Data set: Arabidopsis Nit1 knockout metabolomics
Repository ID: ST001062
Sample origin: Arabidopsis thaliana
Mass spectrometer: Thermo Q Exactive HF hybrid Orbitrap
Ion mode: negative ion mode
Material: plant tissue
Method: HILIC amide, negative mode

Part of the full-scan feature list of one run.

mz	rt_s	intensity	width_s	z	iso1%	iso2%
115.0026	60	3.8e5	3	-	-	-
211.0972	60	3.4e5	2	-	-	-
351.2212	60	2.6e5	2	-	-	-
162.0408	61	2.2e6	2	1	7	8
195.1021	61	1.6e6	2	1	13	-
151.1119	61	1.5e6	2	1	14	-
148.0506	61	4.0e5	3	1	10	-
275.0695	61	2.3e5	2	-	-	-
181.0499	61	3.5e6	2	1	8	-
293.1795	61	2.1e6	2	1	15	-
106.0399	61	5.7e5	2	-	-	-
337.2058	61	3.9e5	2	1	17	-
83.0126	61	3.4e5	2	-	-	-
135.0189	61	3.4e5	2	-	-	-
226.1083	61	2.9e5	2	-	-	-
131.0007	61	2.3e5	2	-	-	-
109.0396	62	2.3e6	2	1	6	-
138.0186	62	8.6e5	2	-	-	-
311.1690	62	5.6e5	3	-	-	-
268.9431	62	3.4e5	2	-	-	-
285.9333	62	2.9e5	2	-	-	-
122.0349	62	2.2e6	1	1	4	2
95.0239	62	2.1e6	2	1	5	-
184.0510	62	1.7e6	2	1	9	-
279.1638	62	4.6e5	2	1	22	-
98.0235	62	4.1e5	1	-	-	-
108.0192	62	3.8e5	2	-	-	-
206.9965	62	3.7e5	2	-	-	-
157.0399	62	3.5e5	2	-	-	-
69.0081	62	3.0e5	2	-	-	-
120.0192	62	2.7e5	3	-	-	-
91.0024	62	1.8e6	13	-	-	-
428.0924	62	1.3e6	2	1	24	-
221.0453	62	1.1e6	2	-	-	-
218.8170	62	3.4e5	2	-	-	-
156.0307	62	2.8e5	2	-	-	-
84.9853	63	1.1e6	2	-	-	-
309.1744	63	9.6e5	2	1	16	-
264.8300	63	8.6e5	1	-	-	-
92.0242	63	6.8e5	3	-	-	-
224.0926	63	6.8e5	2	-	-	-
174.0553	63	2.4e5	2	-	-	-
121.0283	64	2.0e6	1	-	-	-
200.8805	64	4.9e5	4	1	6	8
101.0232	64	3.9e5	16	-	-	-
201.8760	64	3.3e5	4	1	12	-
158.9239	64	1.6e6	2	-	-	-
138.9396	64	1.4e6	3	-	-	-
158.9002	64	7.8e5	3	1	6	4
285.8410	64	5.4e5	4	-	-	-
154.9136	64	5.1e5	3	-	-	-
227.8654	64	4.4e5	3	-	-	-
142.9523	64	4.2e5	4	-	-	-
228.8638	64	2.4e5	3	-	-	-
244.9092	64	2.3e5	4	-	-	-
381.2320	64	2.3e5	2	-	-	-
178.8797	65	2.7e6	6	1	2	41
169.0134	65	5.7e5	2	-	-	-
162.9815	65	5.1e5	2	-	-	-
118.9914	65	4.2e5	2	-	-	-
155.9056	65	3.7e5	3	-	-	-
191.0191	65	3.2e5	22	-	-	-
440.0660	65	1.3e6	2	1	17	-
191.0490	65	1.2e6	2	-	-	-
353.2006	65	5.2e5	2	-	-	-
147.0475	65	4.1e5	2	-	-	-
339.2001	65	3.1e5	3	1	24	-
264.8300	66	2.3e6	2	-	-	-
61.9870	66	2.3e6	3	-	-	-
266.8267	66	9.4e5	2	-	-	-
231.0508	66	7.2e5	2	1	10	-
184.0510	66	4.0e5	2	-	-	-
208.8507	66	3.6e5	5	-	-	-
235.0545	66	3.0e5	2	-	-	-
398.2488	66	2.3e5	2	-	-	-
339.2655	66	1.9e6	2	1	20	5
107.0239	66	1.6e6	2	1	7	7
206.8542	66	1.0e6	6	-	-	-
241.8235	66	8.8e5	2	-	-	-
243.8204	66	5.8e5	2	-	-	-
402.2613	66	3.3e5	2	-	-	-
200.0196	66	2.7e5	2	-	-	-
299.0344	66	2.5e5	2	-	-	-
61.9870	67	3.9e6	2	-	-	-
411.0574	67	1.1e6	2	1	21	-
325.1845	67	5.8e5	3	1	20	-
220.8139	67	5.3e5	3	-	-	-
218.8169	67	5.1e5	3	-	-	-
185.8446	67	4.5e5	3	-	-	-
152.0166	67	3.6e5	2	-	-	-
301.8350	67	3.4e5	2	-	-	-
176.8741	67	3.3e5	4	-	-	-
375.2422	67	2.4e5	2	-	-	-
101.0232	67	3.2e6	2	1	5	-
98.0235	67	9.2e5	2	1	4	-
183.8476	67	6.8e5	3	-	-	-
146.9650	67	5.8e5	5	-	-	-
278.8286	67	4.8e5	2	-	-	-
280.8255	67	3.2e5	2	-	-	-
106.0399	68	4.7e5	2	-	-	-
257.8193	68	4.4e5	3	-	-	-
120.0556	68	4.1e5	2	-	-	-
267.1604	68	3.9e5	2	1	20	-
119.9459	68	3.3e5	5	-	-	-
397.2268	68	2.9e5	2	-	-	-
115.9196	68	5.6e5	4	-	-	-
160.8411	68	5.2e5	4	-	-	-
255.8223	68	4.5e5	2	-	-	-
92.0242	68	2.7e5	2	-	-	-
187.8604	68	2.6e5	3	-	-	-
112.9869	69	1.2e6	2	-	-	-
145.0130	69	2.4e5	2	-	-	-
84.0078	69	4.0e6	2	1	4	-
72.9918	69	3.0e6	1	1	4	-
75.0074	69	6.1e5	1	-	-	-
146.9957	69	5.0e5	2	-	-	-
241.0119	69	2.7e5	3	-	-	-
259.0032	70	2.9e6	2	1	8	5
164.8991	70	2.8e6	2	-	-	-
99.0076	70	2.7e6	2	1	5	-
103.0025	70	1.6e6	2	1	3	-
145.0132	70	1.3e6	2	1	5	-
154.9977	70	9.5e5	2	-	-	-
363.9307	70	8.4e5	2	-	-	-
365.9273	70	5.3e5	2	-	-	-
166.8961	70	4.7e5	2	-	-	-
139.9979	70	3.6e5	2	1	15	-
71.0125	70	3.2e5	2	-	-	-
347.0259	70	1.5e6	2	-	-	-
195.8104	70	1.0e6	7	-	-	-
89.0232	70	8.7e5	2	-	-	-
149.9679	70	3.8e5	2	-	-	-
182.0088	70	3.2e5	2	-	-	-
111.0076	70	3.1e5	2	-	-	-
219.0143	70	2.5e5	3	-	-	-
197.8074	71	1.2e6	7	-	-	-
576.1286	71	8.9e5	2	1	26	31
586.1575	71	6.7e5	2	1	28	-
199.8045	71	5.9e5	7	-	-	-
540.1517	71	5.6e5	2	1	33	-
603.1481	71	2.9e5	2	-	-	-
177.9906	71	9.0e5	2	-	-	-
179.9876	71	3.0e5	2	-	-	-
540.2282	71	2.7e5	2	-	-	-
121.0284	71	2.7e5	3	-	-	-
411.0573	72	3.6e6	2	1	17	4
108.0192	72	1.3e6	1	-	-	-
208.9693	72	5.0e5	2	-	-	-
419.0671	72	4.8e5	2	-	-	-
155.8732	72	3.6e5	5	-	-	-
146.9376	72	2.8e5	11	-	-	-
132.8668	72	2.8e5	4	-	-	-
167.0342	72	2.8e6	2	1	9	-
208.8498	72	9.7e5	2	-	-	-
206.8519	72	7.1e5	2	-	-	-
162.8382	72	6.5e5	3	-	-	-
255.8223	72	6.4e5	3	-	-	-
257.8193	72	6.1e5	3	-	-	-
187.8604	72	4.5e5	2	-	-	-
112.0393	72	3.2e5	2	-	-	-
183.8477	72	3.1e5	3	-	-	-
189.8574	72	2.8e5	2	-	-	-
210.8470	72	2.7e5	2	-	-	-
173.1176	72	2.4e5	2	-	-	-
164.8353	72	2.3e5	5	-	-	-
370.0701	73	2.6e6	2	1	18	28
397.0892	73	1.3e6	2	1	18	-
144.9225	73	7.7e5	10	-	-	-
151.0391	73	5.7e5	2	-	-	-
334.0935	73	2.0e6	2	1	19	-
380.0990	73	7.9e5	2	1	18	-
242.0824	73	3.9e5	2	1	24	-
287.7468	73	3.2e5	3	-	-	-
241.0744	73	2.9e5	2	-	-	-
158.0272	73	2.9e5	2	-	-	-
327.9326	73	3.5e6	2	1	7	-
299.8754	73	3.4e6	2	-	-	-
316.7392	73	1.7e6	2	-	-	-
126.8983	73	1.5e6	2	-	-	-
126.8775	73	1.5e6	2	-	-	-
344.7135	73	1.3e6	2	-	-	-
126.9288	73	1.3e6	2	-	-	-
226.8301	73	1.1e6	2	-	-	-
380.7143	73	1.1e6	2	-	-	-
126.9094	73	1.0e6	2	-	-	-
126.9081	73	8.3e5	2	-	-	-
318.7375	73	7.7e5	2	-	-	-
126.9314	73	7.5e5	2	-	-	-
471.6182	73	7.3e5	2	-	-	-
274.0724	73	5.9e5	2	-	-	-
296.9531	73	5.7e5	2	-	-	-
216.0146	73	5.4e5	2	-	-	-
126.9111	73	5.2e5	2	-	-	-
381.9433	73	4.8e5	2	-	-	-
379.6825	73	4.5e5	2	-	-	-
253.8097	73	3.5e5	2	-	-	-
101.9326	73	3.5e5	5	-	-	-
245.8041	73	3.2e5	2	-	-	-
381.6795	73	2.8e5	2	-	-	-
119.9064	73	2.7e5	3	-	-	-
